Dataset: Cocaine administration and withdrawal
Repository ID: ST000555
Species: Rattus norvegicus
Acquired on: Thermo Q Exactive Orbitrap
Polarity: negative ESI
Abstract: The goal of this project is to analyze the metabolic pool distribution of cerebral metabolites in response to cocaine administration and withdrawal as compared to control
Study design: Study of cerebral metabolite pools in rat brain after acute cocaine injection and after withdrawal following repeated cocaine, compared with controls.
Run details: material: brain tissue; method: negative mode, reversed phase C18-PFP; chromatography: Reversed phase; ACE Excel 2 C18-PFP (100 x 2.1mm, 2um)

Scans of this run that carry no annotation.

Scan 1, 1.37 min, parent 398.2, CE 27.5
strong (>30%): 218.0
medium (5-30%): 219.1
weak (<5%): 153.1 175.0

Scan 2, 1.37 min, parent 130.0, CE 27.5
strong (>30%): 130.2

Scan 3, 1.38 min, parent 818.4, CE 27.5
strong (>30%): 656.1 677.2 737.2 758.3 779.2 788.2
medium (5-30%): 698.3 707.2 738.3
weak (<5%): 485.2 626.6 665.2

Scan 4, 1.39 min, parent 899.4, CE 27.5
strong (>30%): 737.1 818.4 839.3 860.2 869.1
medium (5-30%): 647.2 698.2 707.2 758.3 779.2 788.1 840.0 860.9
weak (<5%): 737.9

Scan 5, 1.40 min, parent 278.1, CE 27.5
strong (>30%): 188.1 230.0
medium (5-30%): 101.0 116.1 158.1 160.9 218.1 260.0
weak (<5%): 200.1 206.1

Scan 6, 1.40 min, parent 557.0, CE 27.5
strong (>30%): 278.1
medium (5-30%): 188.1
weak (<5%): 230.2

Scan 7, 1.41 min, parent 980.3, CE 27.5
strong (>30%): 818.2 839.4 860.2 899.2 920.3 941.3 950.2
medium (5-30%): 647.3 665.1 758.4 779.4 788.2 827.1 869.4

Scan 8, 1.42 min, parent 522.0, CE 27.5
strong (>30%): 278.0
medium (5-30%): 188.1
weak (<5%): 230.0

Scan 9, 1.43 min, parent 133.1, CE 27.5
strong (>30%): 133.1

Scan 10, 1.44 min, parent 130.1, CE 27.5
strong (>30%): 130.0

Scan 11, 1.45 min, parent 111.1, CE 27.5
strong (>30%): 110.9

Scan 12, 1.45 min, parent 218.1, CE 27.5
strong (>30%): 87.9
medium (5-30%): 146.1

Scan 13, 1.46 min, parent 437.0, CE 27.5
strong (>30%): 218.1

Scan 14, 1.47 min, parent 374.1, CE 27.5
strong (>30%): 125.0 188.0
medium (5-30%): 126.0 133.9 176.0 248.0 331.2
weak (<5%): 189.0 242.1 243.1 286.5 287.2 355.2 356.1

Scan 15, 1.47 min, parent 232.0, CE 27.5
strong (>30%): 152.0
medium (5-30%): 81.0 151.0 153.0
weak (<5%): 79.8 148.9

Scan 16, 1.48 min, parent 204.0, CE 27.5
strong (>30%): 160.0
weak (<5%): 161.0

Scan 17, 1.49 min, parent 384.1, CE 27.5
strong (>30%): 134.9 248.1
medium (5-30%): 128.9 176.1 187.9 254.0
weak (<5%): 134.1 136.0 255.1 283.0 339.2

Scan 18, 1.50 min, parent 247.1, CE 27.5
strong (>30%): 117.9 127.9

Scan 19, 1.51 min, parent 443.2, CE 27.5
strong (>30%): 326.2 381.2 399.2 401.2
medium (5-30%): 327.2 339.1 340.2 355.2 357.2 382.2 383.1 400.4 402.1 425.1

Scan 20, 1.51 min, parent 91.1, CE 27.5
strong (>30%): 91.0
medium (5-30%): 58.9 71.0
weak (<5%): 88.8

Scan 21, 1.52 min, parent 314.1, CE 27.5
strong (>30%): 152.0

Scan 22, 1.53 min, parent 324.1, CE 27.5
strong (>30%): 162.0
medium (5-30%): 163.0

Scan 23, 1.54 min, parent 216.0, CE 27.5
strong (>30%): 136.1
medium (5-30%): 79.9 81.0 137.0 216.0
weak (<5%): 96.0 197.1

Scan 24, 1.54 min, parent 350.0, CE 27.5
strong (>30%): 240.0 272.1 284.0 306.0
medium (5-30%): 128.0 145.1 155.0 197.0 266.0
weak (<5%): 179.1 220.9 273.1 316.1 332.2

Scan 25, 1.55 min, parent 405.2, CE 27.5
strong (>30%): 272.0 290.0 362.2
medium (5-30%): 152.1 178.9 182.0 212.0 221.2 243.1 360.1 361.5 386.6
weak (<5%): 140.2 344.2

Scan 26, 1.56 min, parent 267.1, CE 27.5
strong (>30%): 134.9
medium (5-30%): 150.9
weak (<5%): 177.1

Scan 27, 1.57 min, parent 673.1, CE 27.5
strong (>30%): 267.1 405.2

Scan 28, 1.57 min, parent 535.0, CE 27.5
strong (>30%): 267.2

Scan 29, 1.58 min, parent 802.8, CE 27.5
strong (>30%): 267.1 535.1
medium (5-30%): 534.3
weak (<5%): 533.0

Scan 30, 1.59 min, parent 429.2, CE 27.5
strong (>30%): 134.9
medium (5-30%): 151.1
weak (<5%): 136.0

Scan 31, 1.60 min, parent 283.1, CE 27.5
strong (>30%): 150.9
weak (<5%): 151.9

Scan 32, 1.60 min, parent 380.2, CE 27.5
strong (>30%): 308.2
medium (5-30%): 263.0 309.2 362.2
weak (<5%): 146.0 200.1 290.1 363.1

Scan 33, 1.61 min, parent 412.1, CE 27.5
strong (>30%): 135.0 283.0
medium (5-30%): 128.1

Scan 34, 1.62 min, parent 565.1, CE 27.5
strong (>30%): 282.2

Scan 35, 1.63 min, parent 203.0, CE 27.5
strong (>30%): 122.9 172.9
medium (5-30%): 174.0 203.0
weak (<5%): 96.9 121.1 124.1

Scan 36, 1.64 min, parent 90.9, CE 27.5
strong (>30%): 90.9
medium (5-30%): 59.0 71.0
weak (<5%): 89.0

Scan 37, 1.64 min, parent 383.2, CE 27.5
strong (>30%): 221.0
medium (5-30%): 222.1

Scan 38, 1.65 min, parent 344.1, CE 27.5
strong (>30%): 190.0 300.1
medium (5-30%): 233.9 282.1 302.0
weak (<5%): 258.1 284.9 326.1

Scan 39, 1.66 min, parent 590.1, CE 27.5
strong (>30%): 245.1 506.9
medium (5-30%): 244.4 344.2
weak (<5%): 282.1 300.2

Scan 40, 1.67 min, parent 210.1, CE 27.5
strong (>30%): 192.2

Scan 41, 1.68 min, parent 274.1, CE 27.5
strong (>30%): 230.1
medium (5-30%): 173.1

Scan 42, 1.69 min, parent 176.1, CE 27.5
strong (>30%): 176.0
medium (5-30%): 147.9
weak (<5%): 129.1 130.9

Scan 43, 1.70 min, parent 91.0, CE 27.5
strong (>30%): 90.9
medium (5-30%): 59.0 71.0
weak (<5%): 89.0

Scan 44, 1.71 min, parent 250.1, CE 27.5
strong (>30%): 78.9 177.0 180.0
medium (5-30%): 126.0 170.0 205.9 232.1
weak (<5%): 136.9 178.0 181.0 205.0 231.0 233.0 235.0

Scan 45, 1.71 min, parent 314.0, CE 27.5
strong (>30%): 270.1

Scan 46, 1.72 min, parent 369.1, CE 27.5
strong (>30%): 199.0 202.0 243.0 261.0 352.0
medium (5-30%): 169.1 181.1 211.2 249.1 271.1 279.0 296.2 309.2
weak (<5%): 289.1

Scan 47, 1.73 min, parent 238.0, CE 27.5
strong (>30%): 194.0

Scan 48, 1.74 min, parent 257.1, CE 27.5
strong (>30%): 125.0 238.1 240.0
medium (5-30%): 99.9 123.9 137.0 139.1 167.0 194.1 196.1 212.2 214.2 239.1
weak (<5%): 213.4

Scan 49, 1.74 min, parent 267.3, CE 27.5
strong (>30%): 151.0
weak (<5%): 134.9 152.1 177.1 222.0 240.1 250.0

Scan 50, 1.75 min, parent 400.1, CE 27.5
strong (>30%): 194.0 356.0
weak (<5%): 237.9 382.1

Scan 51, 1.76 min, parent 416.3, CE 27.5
strong (>30%): 124.9 373.2
medium (5-30%): 158.0 176.1 223.0 230.1 290.1 372.1 374.1 399.2
weak (<5%): 125.9 218.1 231.2 375.1

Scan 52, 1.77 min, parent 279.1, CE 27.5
strong (>30%): 160.0
medium (5-30%): 235.2 261.1
weak (<5%): 134.0 144.0

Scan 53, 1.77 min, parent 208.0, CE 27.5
strong (>30%): 108.9
medium (5-30%): 110.0 165.9 208.0
weak (<5%): 164.1

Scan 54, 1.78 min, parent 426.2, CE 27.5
strong (>30%): 135.1 290.0
medium (5-30%): 135.9 158.0 176.0 218.0 230.0 347.1 384.1
weak (<5%): 128.9 231.1 283.0 291.2 382.1

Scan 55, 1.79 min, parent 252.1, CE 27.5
strong (>30%): 208.0
medium (5-30%): 87.9 118.9 146.0 163.0 180.0 209.0
weak (<5%): 234.1

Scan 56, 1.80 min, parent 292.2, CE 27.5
strong (>30%): 202.0 244.1
medium (5-30%): 101.1 130.1 161.0 232.0 273.9
weak (<5%): 172.2 214.1

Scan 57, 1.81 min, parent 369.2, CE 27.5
strong (>30%): 199.0 202.0 243.0 352.0
medium (5-30%): 169.0 181.1 211.1 249.1 261.0 271.1 279.0
weak (<5%): 289.1 296.2 309.1

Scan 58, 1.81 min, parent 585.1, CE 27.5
strong (>30%): 292.1
medium (5-30%): 202.1 244.1

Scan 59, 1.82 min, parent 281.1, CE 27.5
strong (>30%): 135.0
medium (5-30%): 136.1 191.2 249.1 263.1
weak (<5%): 201.0 231.0

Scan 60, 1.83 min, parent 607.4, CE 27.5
strong (>30%): 314.1 445.2 517.1
medium (5-30%): 270.2 292.2 313.4 427.2 518.2
weak (<5%): 202.1 224.2 283.6 284.2 355.3 446.3

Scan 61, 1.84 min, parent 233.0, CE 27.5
strong (>30%): 153.1
weak (<5%): 81.0 154.0

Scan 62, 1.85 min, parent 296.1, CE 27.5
strong (>30%): 149.9
medium (5-30%): 133.0 151.1 164.0 206.0 264.0
weak (<5%): 191.0 278.0

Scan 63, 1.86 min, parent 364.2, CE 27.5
strong (>30%): 277.1
medium (5-30%): 278.1

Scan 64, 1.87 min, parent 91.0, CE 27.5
strong (>30%): 91.0
medium (5-30%): 71.0
weak (<5%): 59.0 89.0

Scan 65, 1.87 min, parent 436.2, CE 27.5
strong (>30%): 346.1
medium (5-30%): 274.2 302.1 347.3 376.3 418.2
weak (<5%): 230.1 316.1 377.2 391.2 392.1 400.3 417.0 426.8

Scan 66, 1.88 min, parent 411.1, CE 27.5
strong (>30%): 128.0 133.9
medium (5-30%): 282.0
weak (<5%): 276.1 281.0 367.3 392.2 393.2 394.2

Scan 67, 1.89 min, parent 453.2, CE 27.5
strong (>30%): 231.0
medium (5-30%): 213.1 221.1 232.2 337.3 343.2 434.0 435.1
weak (<5%): 187.1 222.1 410.2 436.1

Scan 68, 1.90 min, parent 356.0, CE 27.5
strong (>30%): 194.1
medium (5-30%): 312.0

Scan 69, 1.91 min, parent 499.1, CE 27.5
strong (>30%): 272.1
medium (5-30%): 179.1 226.1 254.1 273.1
weak (<5%): 143.1 210.1 408.1 410.1 455.2 480.3 481.1

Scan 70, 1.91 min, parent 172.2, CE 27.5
strong (>30%): 154.0
medium (5-30%): 172.1
weak (<5%): 73.1

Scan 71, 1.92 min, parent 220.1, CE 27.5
strong (>30%): 128.1 172.0
medium (5-30%): 148.0 175.2 176.0
weak (<5%): 129.1 173.1 174.2

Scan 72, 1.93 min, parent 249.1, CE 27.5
strong (>30%): 135.0
weak (<5%): 136.0 191.1

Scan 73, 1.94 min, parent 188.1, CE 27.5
strong (>30%): 143.9
medium (5-30%): 100.1 116.0 126.0 187.9
weak (<5%): 170.1

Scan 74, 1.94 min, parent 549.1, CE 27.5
strong (>30%): 190.0 352.0 354.1 358.1 387.0
medium (5-30%): 192.2 196.1 238.1 310.2 343.2 353.2 375.2 383.2 490.3

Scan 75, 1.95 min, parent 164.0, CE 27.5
strong (>30%): 147.1 164.0

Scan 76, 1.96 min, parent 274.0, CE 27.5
strong (>30%): 194.1
medium (5-30%): 192.1
weak (<5%): 195.1

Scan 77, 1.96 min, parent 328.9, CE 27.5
strong (>30%): 164.1
weak (<5%): 284.1

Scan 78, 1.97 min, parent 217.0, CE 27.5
strong (>30%): 137.0
medium (5-30%): 79.8 80.9 138.0 217.0
weak (<5%): 96.9

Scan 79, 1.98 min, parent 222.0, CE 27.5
strong (>30%): 178.0

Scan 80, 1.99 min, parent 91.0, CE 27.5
strong (>30%): 91.0
medium (5-30%): 59.0 71.0
weak (<5%): 89.0

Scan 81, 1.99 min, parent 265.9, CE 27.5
strong (>30%): 133.9
medium (5-30%): 222.1

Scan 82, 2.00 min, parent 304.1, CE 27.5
strong (>30%): 224.1
medium (5-30%): 222.0 225.1
weak (<5%): 161.0 223.1

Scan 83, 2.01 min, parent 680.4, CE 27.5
strong (>30%): 485.2
medium (5-30%): 194.1 221.0 383.2 384.4 407.1 486.3 515.0 585.9 635.1 661.4 662.5 663.2 672.3

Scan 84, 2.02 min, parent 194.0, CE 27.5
strong (>30%): 148.9 194.0
medium (5-30%): 121.0 150.0 166.0 179.0
weak (<5%): 139.0 163.9 180.0

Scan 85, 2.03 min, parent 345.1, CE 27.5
strong (>30%): 265.1
medium (5-30%): 263.0 266.1

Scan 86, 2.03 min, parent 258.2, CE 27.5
strong (>30%): 145.0 214.2
medium (5-30%): 129.2 146.1 215.1 215.9
weak (<5%): 131.1 239.1 240.1

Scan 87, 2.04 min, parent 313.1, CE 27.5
strong (>30%): 233.1
medium (5-30%): 234.1 268.0
weak (<5%): 269.1 270.2

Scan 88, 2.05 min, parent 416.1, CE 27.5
strong (>30%): 292.2 336.0 399.1
medium (5-30%): 223.0 354.1 372.2 381.2 398.0
weak (<5%): 192.0 206.1 311.2 355.1

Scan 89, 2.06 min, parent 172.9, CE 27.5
strong (>30%): 172.9
medium (5-30%): 79.8 93.0 146.0
weak (<5%): 108.9 131.0 154.0 155.0

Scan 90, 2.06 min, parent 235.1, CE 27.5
strong (>30%): 159.9 191.0
medium (5-30%): 73.9
weak (<5%): 161.0 192.2

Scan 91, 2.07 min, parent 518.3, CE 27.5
strong (>30%): 194.1
weak (<5%): 195.1
